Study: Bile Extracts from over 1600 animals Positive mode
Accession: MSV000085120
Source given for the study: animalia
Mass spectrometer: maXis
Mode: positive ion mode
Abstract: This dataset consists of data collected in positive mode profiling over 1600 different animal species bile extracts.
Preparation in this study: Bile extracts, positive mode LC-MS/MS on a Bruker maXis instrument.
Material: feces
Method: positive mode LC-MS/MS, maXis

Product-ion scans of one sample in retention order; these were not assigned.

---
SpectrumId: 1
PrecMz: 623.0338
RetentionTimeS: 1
data:
  125.9924: 36
  245.9395: 32
  269.9345: 34
  289.9426: 76
  290.9257: 53
  291.9440: 36
  309.9483: 36
  311.9426: 34
  329.9606: 38
  331.9533: 100
  333.9437: 52
  351.9606: 99
  352.9392: 42
  353.9518: 48
  371.9708: 35
  373.9697: 39
  393.9731: 220
  395.9654: 59
  413.9748: 148
  415.9756: 171
  416.9640: 40
  455.9893: 195
  457.9810: 76
  475.9953: 238
  477.9900: 338
  478.9906: 65
  540.0065: 999
  541.0112: 124
  558.0220: 292
  559.0182: 41
  623.0306: 855

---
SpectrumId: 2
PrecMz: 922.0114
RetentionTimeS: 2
data:
  644.0249: 56
  922.0067: 999

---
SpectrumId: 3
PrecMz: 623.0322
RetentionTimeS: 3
data:
  125.9953: 36
  204.9758: 32
  269.9398: 47
  287.9458: 53
  289.9459: 79
  290.9284: 54
  311.9484: 33
  329.9575: 42
  331.9540: 108
  351.9637: 101
  352.9506: 37
  353.9536: 51
  373.9695: 45
  391.9791: 39
  393.9715: 233
  395.9718: 44
  413.9767: 160
  415.9731: 140
  416.9629: 58
  455.9868: 202
  456.9974: 34
  457.9839: 61
  475.9913: 220
  477.9909: 423
  478.9784: 43
  540.0051: 999
  541.0040: 147
  558.0179: 271
  559.0195: 47
  623.0304: 894

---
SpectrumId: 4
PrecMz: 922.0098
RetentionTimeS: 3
data:
  301.1433: 85
  454.8592: 39
  644.0103: 49
  677.9726: 55
  710.9029: 41
  922.0161: 999

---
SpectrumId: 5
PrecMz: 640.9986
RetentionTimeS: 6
data:
  386.0044: 161
  416.8758: 176
  542.0023: 178
  601.9694: 255
  602.0247: 999
  641.0062: 282

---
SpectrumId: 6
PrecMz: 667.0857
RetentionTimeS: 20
data:
  151.0549: 53
  208.0713: 64
  414.0281: 53
  455.9734: 87
  477.9807: 65
  538.0079: 52
  540.0063: 114
  540.9999: 82
  558.9874: 64
  621.8212: 81
  621.8829: 55
  622.0338: 999
  623.0326: 212

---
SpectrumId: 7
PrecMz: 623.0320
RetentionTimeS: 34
data:
  125.9917: 44
  204.9753: 37
  248.9819: 34
  269.9423: 38
  287.9489: 51
  289.9435: 70
  290.9286: 33
  291.9378: 44
  309.9519: 36
  329.9575: 43
  331.9529: 106
  333.9516: 35
  351.9645: 71
  352.9516: 36
  353.9590: 34
  373.9620: 45
  393.9713: 216
  395.9665: 32
  413.9797: 138
  415.9705: 140
  416.9615: 34
  455.9890: 223
  457.9840: 54
  475.9915: 236
  477.9885: 344
  478.9863: 50
  540.0060: 999
  541.0070: 122
  558.0164: 317
  559.0169: 38
  623.0325: 866

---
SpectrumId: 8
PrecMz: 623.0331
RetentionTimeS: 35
data:
  125.9914: 42
  289.9456: 77
  290.9272: 41
  291.9396: 35
  311.9488: 38
  331.9544: 110
  333.9500: 40
  351.9591: 81
  353.9601: 44
  393.9708: 206
  395.9736: 36
  413.9781: 139
  415.9743: 98
  455.9893: 184
  457.9812: 57
  475.9938: 204
  477.9914: 395
  478.9902: 39
  539.8837: 37
  540.0048: 958
  541.0101: 111
  558.0214: 350
  623.0306: 999

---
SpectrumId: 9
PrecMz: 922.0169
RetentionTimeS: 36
data:
  467.0617: 42
  922.0107: 999

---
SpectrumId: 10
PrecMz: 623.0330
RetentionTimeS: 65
data:
  125.9939: 43
  245.9435: 54
  269.9403: 35
  274.9333: 35
  287.9499: 46
  289.9448: 71
  290.9269: 58
  291.9420: 39
  329.9611: 40
  331.9556: 146
  333.9503: 37
  351.9612: 99
  353.9521: 35
  373.9637: 40
  393.9714: 236
  395.9706: 50
  413.9790: 136
  415.9695: 153
  455.9873: 207
  457.9850: 51
  475.9922: 220
  477.9892: 338
  478.9714: 57
  540.0076: 989
  541.0130: 89
  558.0205: 323
  559.0188: 40
  602.0226: 32
  623.0316: 999

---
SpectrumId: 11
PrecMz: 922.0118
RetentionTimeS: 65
data:
  299.1358: 73
  922.0198: 999

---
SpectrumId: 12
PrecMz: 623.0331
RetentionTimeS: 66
data:
  125.9924: 36
  245.9372: 39
  269.9396: 38
  274.9355: 39
  287.9446: 36
  289.9447: 84
  290.9270: 48
  291.9397: 52
  309.9567: 32
  311.9475: 34
  329.9579: 39
  331.9541: 101
  351.9611: 79
  353.9560: 46
  371.9678: 37
  373.9673: 36
  393.9716: 198
  395.9728: 35
  413.9754: 139
  415.9766: 118
  455.9897: 214
  457.9834: 73
  475.9962: 204
  477.9884: 391
  478.9879: 67
  540.0058: 999
  541.0092: 106
  558.0180: 352
  559.0254: 37
  623.0323: 941

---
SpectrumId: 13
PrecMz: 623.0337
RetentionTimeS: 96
data:
  125.9930: 46
  245.9328: 45
  267.9410: 37
  269.9398: 35
  274.9367: 37
  287.9470: 36
  289.9446: 81
  290.9309: 35
  291.9411: 43
  292.9194: 37
  311.9471: 55
  329.9599: 37
  331.9516: 118
  333.9516: 43
  351.9594: 94
  353.9572: 62
  373.9637: 40
  393.9684: 255
  395.9687: 48
  413.9771: 152
  415.9745: 141
  416.9627: 49
  455.9880: 229
  457.9852: 82
  475.9945: 251
  477.9920: 416
  478.9732: 53
  494.0028: 39
  540.0052: 991
  541.0095: 137
  558.0192: 313
  559.0159: 39
  623.0320: 999

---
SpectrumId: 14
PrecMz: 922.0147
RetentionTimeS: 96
data:
  644.0157: 64
  651.2267: 46
  789.9808: 50
  922.0206: 999

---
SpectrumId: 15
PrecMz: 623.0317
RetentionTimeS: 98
data:
  245.9379: 35
  247.9373: 38
  269.9402: 52
  287.9450: 53
  289.9459: 81
  290.9251: 46
  291.9379: 40
  311.9506: 35
  329.9571: 35
  331.9551: 131
  333.9435: 32
  351.9601: 95
  352.9484: 34
  353.9551: 50
  373.9617: 34
  391.9719: 36
  393.9722: 228
  395.9551: 37
  411.9857: 35
  413.9764: 156
  415.9721: 157
  455.9868: 215
  457.9897: 62
  475.9918: 239
  477.9892: 412
  478.9864: 53
  540.0068: 999
  541.0071: 137
  558.0187: 318
  559.0222: 53
  623.0334: 978

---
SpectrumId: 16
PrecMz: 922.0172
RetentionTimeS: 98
data:
  135.0034: 58
  482.9174: 41
  789.9800: 44
  922.0142: 999

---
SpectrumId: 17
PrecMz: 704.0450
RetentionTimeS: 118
data:
  135.0076: 62
  466.9099: 54
  602.0221: 168
  603.0200: 71
  643.9106: 111
  644.0176: 999
  644.9650: 58

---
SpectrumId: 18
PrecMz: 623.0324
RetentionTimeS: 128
data:
  125.9924: 56
  204.9716: 50
  245.9386: 43
  247.9357: 40
  267.9408: 37
  269.9385: 45
  289.9453: 79
  290.9285: 55
  291.9380: 43
  329.9617: 55
  331.9540: 159
  351.9594: 93
  352.9388: 42
  353.9536: 44
  391.9732: 48
  393.9712: 233
  395.9678: 46
  413.9772: 145
  415.9707: 129
  416.9449: 38
  455.9898: 240
  457.9851: 80
  475.9918: 221
  477.9913: 427
  478.9754: 42
  478.9994: 50
  494.0037: 37
  540.0063: 990
  541.0113: 141
  558.0162: 315
  559.0095: 41
  602.0174: 42
  623.0314: 999

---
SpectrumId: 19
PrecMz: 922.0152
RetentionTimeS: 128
data:
  355.3268: 49
  644.0197: 49
  922.0149: 999

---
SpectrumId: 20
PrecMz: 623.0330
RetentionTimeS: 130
data:
  125.9922: 51
  168.0027: 37
  204.9763: 35
  248.9823: 34
  269.9398: 39
  274.9344: 41
  287.9509: 45
  289.9423: 65
  290.9327: 36
  291.9387: 43
  292.9204: 35
  311.9401: 36
  331.9546: 129
  351.9631: 104
  352.9461: 43
  353.9572: 53
  373.9688: 35
  391.9760: 44
  393.9709: 245
  395.9615: 72
  411.9805: 33
  413.9788: 153
  415.9724: 136
  416.9688: 34
  455.9836: 175
  457.9812: 58
  475.9983: 221
  477.9914: 415
  478.9847: 58
  494.0095: 48
  540.0057: 999
  541.0065: 125
  558.0151: 346
  559.0246: 64
  623.0316: 945

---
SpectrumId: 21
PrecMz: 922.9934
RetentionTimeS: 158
data:
  301.0714: 999
  302.0759: 177
  303.0728: 61
  922.9855: 80

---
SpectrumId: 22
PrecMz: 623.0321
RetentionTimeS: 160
data:
  204.9728: 33
  269.9312: 38
  287.9448: 35
  288.9312: 32
  289.9470: 55
  290.9271: 32
  291.9390: 44
  311.9472: 36
  329.9589: 44
  331.9557: 133
  333.9500: 38
  351.9619: 88
  353.9509: 41
  373.9698: 35
  393.9691: 181
  395.9655: 39
  413.9762: 144
  415.9739: 124
  416.9606: 37
  455.9866: 168
  457.9858: 70
  475.9946: 212
  477.9897: 372
  478.9862: 57
  540.0072: 999
  541.0096: 110
  558.0177: 315
  559.0193: 38
  623.0325: 889

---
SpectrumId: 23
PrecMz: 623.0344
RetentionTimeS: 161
data:
  125.9937: 39
  269.9379: 69
  287.9488: 64
  289.9448: 68
  290.9283: 54
  329.9587: 41
  331.9534: 140
  333.9543: 46
  351.9572: 77
  352.9486: 43
  353.9546: 59
  373.9602: 48
  393.9678: 209
  395.9633: 46
  413.9748: 163
  415.9749: 157
  416.9604: 35
  455.9869: 212
  457.9861: 69
  475.9924: 278
  477.9898: 419
  478.9755: 53
  539.8914: 51
  540.0054: 994
  541.0101: 104
  557.9290: 40
  558.0156: 367
  559.0105: 42
  623.0317: 999

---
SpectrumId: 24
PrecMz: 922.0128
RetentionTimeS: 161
data:
  226.0306: 70
  301.0100: 66
  301.0736: 776
  301.1431: 66
  302.0744: 121
  303.0745: 50
  326.1738: 46
  643.9976: 49
  677.9525: 66
  922.0219: 999

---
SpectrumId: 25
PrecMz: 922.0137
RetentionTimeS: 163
data:
  301.0736: 467
  301.1437: 54
  302.0793: 74
  303.0760: 47
  319.0978: 47
  790.0008: 48
  922.0157: 999

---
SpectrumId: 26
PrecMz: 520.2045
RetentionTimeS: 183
data:
  110.0799: 31
  128.0792: 31
  130.0605: 67
  142.0509: 35
  144.0821: 31
  159.0904: 47
  169.0811: 38
  170.0617: 56
  170.9685: 32
  176.1169: 34
  182.0507: 45
  183.0907: 205
  184.0762: 999
  185.0804: 223
  185.1094: 54
  188.0611: 40
  196.0701: 44
  214.0720: 35
  245.0849: 79
  253.1017: 32
  254.1314: 41
  259.1002: 52
  270.0404: 33
  271.1154: 40
  300.0870: 50
  300.1393: 244
  309.1517: 37
  396.1393: 30
  397.1238: 31
  451.9641: 30

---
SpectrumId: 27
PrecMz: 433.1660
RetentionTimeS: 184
data:
  99.0511: 76
  125.1107: 50
  129.0747: 47
  144.0759: 77
  145.0630: 66
  152.0281: 57
  153.0927: 50
  156.0802: 98
  182.0593: 47
  182.0823: 49
  183.0923: 210
  184.0088: 47
  184.0790: 999
  185.0348: 72
  185.0613: 72
  185.0886: 86
  234.0699: 85
  235.0835: 91
  281.1397: 47
  300.1268: 149
  313.1788: 50
  331.0296: 62
  331.0821: 64
  410.0436: 50

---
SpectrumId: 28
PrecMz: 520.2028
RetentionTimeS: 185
data:
  130.0490: 41
  130.0679: 54
  156.0836: 82
  170.0664: 34
  171.0816: 38
  183.0912: 259
  184.0774: 999
  185.0812: 122
  211.0896: 49
  217.0801: 39
  243.1140: 45
  245.0840: 39
  253.0939: 47
  259.1067: 78
  281.0923: 49
  300.1326: 276
  301.1325: 49

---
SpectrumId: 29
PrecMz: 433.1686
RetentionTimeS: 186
data:
  130.0668: 48
  156.0813: 141
  170.0662: 60
  178.1663: 43
  183.0649: 59
  183.0942: 306
  184.0766: 999
  185.0771: 122
  194.0549: 43
  211.0878: 88
  255.1564: 48
  259.1111: 66
  300.0964: 75
  300.1458: 62
  316.1390: 40
  377.1098: 74
  377.1352: 87
  379.1403: 44

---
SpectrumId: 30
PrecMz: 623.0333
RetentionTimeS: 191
data:
  245.9343: 45
  267.9406: 31
  269.9364: 47
  287.9470: 51
  289.9417: 46
  290.9290: 50
  291.9398: 41
  309.9524: 33
  311.9464: 31
  329.9601: 39
  331.9546: 141
  333.9552: 51
  349.9671: 36
  351.9591: 84
  353.9496: 37
  354.9433: 38
  373.9628: 50
  391.9722: 42
  393.9684: 235
  395.9570: 39
  411.9825: 36
  413.9773: 149
  415.9720: 167
  455.9874: 176
  457.9818: 64
  475.9921: 215
  477.9910: 388
  478.9885: 52
  540.0051: 999
  541.0085: 122
  558.0183: 283
  623.0317: 910

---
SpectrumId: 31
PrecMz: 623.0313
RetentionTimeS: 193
data:
  125.9929: 45
  245.9400: 35
  269.9373: 59
  287.9481: 45
  289.9432: 91
  290.9308: 56
  291.9301: 40
  311.9482: 56
  329.9587: 58
  331.9536: 126
  333.9536: 41
  349.9659: 37
  351.9607: 119
  352.9443: 49
  353.9539: 55
  373.9690: 39
  393.9713: 283
  395.9655: 36
  413.9781: 228
  415.9735: 192
  455.9882: 241
  457.9803: 64
  475.9946: 211
  477.9884: 434
  478.9838: 64
  540.0054: 991
  541.0099: 118
  558.0151: 360
  559.0283: 47
  623.0326: 999

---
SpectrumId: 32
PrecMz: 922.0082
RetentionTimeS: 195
data:
  115.0375: 62
  319.1790: 55
  377.2741: 62
  500.5263: 154
  649.8315: 57
  922.0084: 999

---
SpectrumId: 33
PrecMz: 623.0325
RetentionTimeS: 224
data:
  247.9354: 34
  269.9380: 36
  287.9471: 49
  289.9384: 65
  290.9272: 46
  291.9378: 33
  292.9252: 39
  329.9553: 35
  331.9547: 131
  349.9680: 35
  351.9620: 79
  352.9453: 37
  353.9511: 46
  373.9645: 32
  391.9629: 35
  393.9702: 211
  395.9657: 34
  413.9740: 156
  415.9713: 137
  455.9876: 166
  457.9848: 71
  475.9967: 216
  477.9885: 313
  478.9808: 54
  540.0056: 999
  541.0093: 79
  558.0166: 302
  559.0133: 38
  623.0320: 865

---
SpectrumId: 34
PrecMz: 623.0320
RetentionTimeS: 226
data:
  247.9350: 41
  267.9453: 36
  269.9367: 34
  287.9451: 60
  289.9460: 78
  290.9299: 66
  291.9417: 42
  311.9428: 36
  329.9603: 34
  331.9555: 129
  333.9494: 52
  351.9601: 109
  353.9545: 46
  354.9500: 37
  371.9615: 36
  373.9590: 48
  391.9714: 45
  393.9696: 172
  395.9643: 46
  413.9739: 152
  415.9727: 159
  416.9570: 41
  455.9867: 182
  457.9834: 79
  475.9933: 253
  477.9902: 423
  478.9844: 46
  540.0046: 993
  541.0095: 130
  558.0151: 288
  559.0178: 43
  623.0328: 999

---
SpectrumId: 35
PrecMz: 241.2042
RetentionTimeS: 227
data:
  95.0883: 116
  97.0673: 62
  108.1067: 47
  109.1005: 46
  121.1035: 147
  123.1182: 999
  124.1239: 83
  139.1145: 105
  140.1456: 332
  158.1487: 101
  184.1147: 74
  185.1199: 93
  203.0803: 57
  203.1270: 113
  204.1292: 87

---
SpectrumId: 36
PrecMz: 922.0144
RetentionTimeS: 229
data:
  121.0313: 50
  135.0088: 46
  229.1644: 48
  371.1245: 43
  413.2245: 48
  636.2924: 48
  677.9945: 46
  879.3164: 51
  922.0144: 999

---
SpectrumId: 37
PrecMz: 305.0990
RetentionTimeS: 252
data:
  193.0773: 510
  194.0688: 525
  221.1893: 496
  231.0331: 590
  247.0563: 999
  251.1850: 561

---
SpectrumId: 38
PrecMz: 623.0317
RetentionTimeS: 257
data:
  125.9920: 48
  204.9790: 37
  245.9393: 46
  269.9379: 43
  274.9320: 37
  287.9503: 46
  289.9468: 75
  290.9331: 43
  291.9431: 38
  311.9474: 42
  329.9583: 49
  331.9561: 138
  333.9506: 48
  351.9595: 95
  352.9490: 38
  353.9561: 46
  354.9319: 34
  373.9607: 41
  391.9772: 36
  393.9728: 257
  413.9787: 144
  415.9738: 192
  416.9596: 51
  455.9871: 224
  457.9820: 102
  475.9960: 293
  477.9877: 429
  478.9867: 49
  540.0064: 999
  541.0065: 121
  558.0181: 332
  559.0064: 39
  623.0328: 885

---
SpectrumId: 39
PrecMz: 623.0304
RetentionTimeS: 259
data:
  168.0048: 38
  204.9804: 50
  245.9379: 40
  247.9319: 42
  248.9797: 43
  269.9399: 43
  274.9330: 35
  287.9480: 41
  289.9454: 68
  290.9334: 52
  291.9394: 51
  309.9537: 45
  311.9459: 46
  329.9596: 61
  331.9529: 152
  333.9500: 39
  349.9685: 48
  351.9601: 130
  352.9486: 34
  353.9629: 51
  354.9319: 37
  393.9720: 237
  395.9728: 52
  413.9760: 172
  415.9726: 132
  455.9866: 157
  457.9821: 90
  475.9950: 205
  477.9880: 387
  478.9848: 63
  494.0049: 42
  540.0078: 999
  541.0076: 106
  558.0179: 325
  559.0263: 40
  623.0298: 902

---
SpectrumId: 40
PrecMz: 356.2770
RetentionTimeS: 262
data:
  95.0894: 37
  103.0598: 48
  123.1166: 523
  139.1122: 51
  140.1459: 277
  153.1013: 37
  184.1319: 56
  199.1238: 75
  217.1482: 194
  297.0891: 32
  356.2794: 999
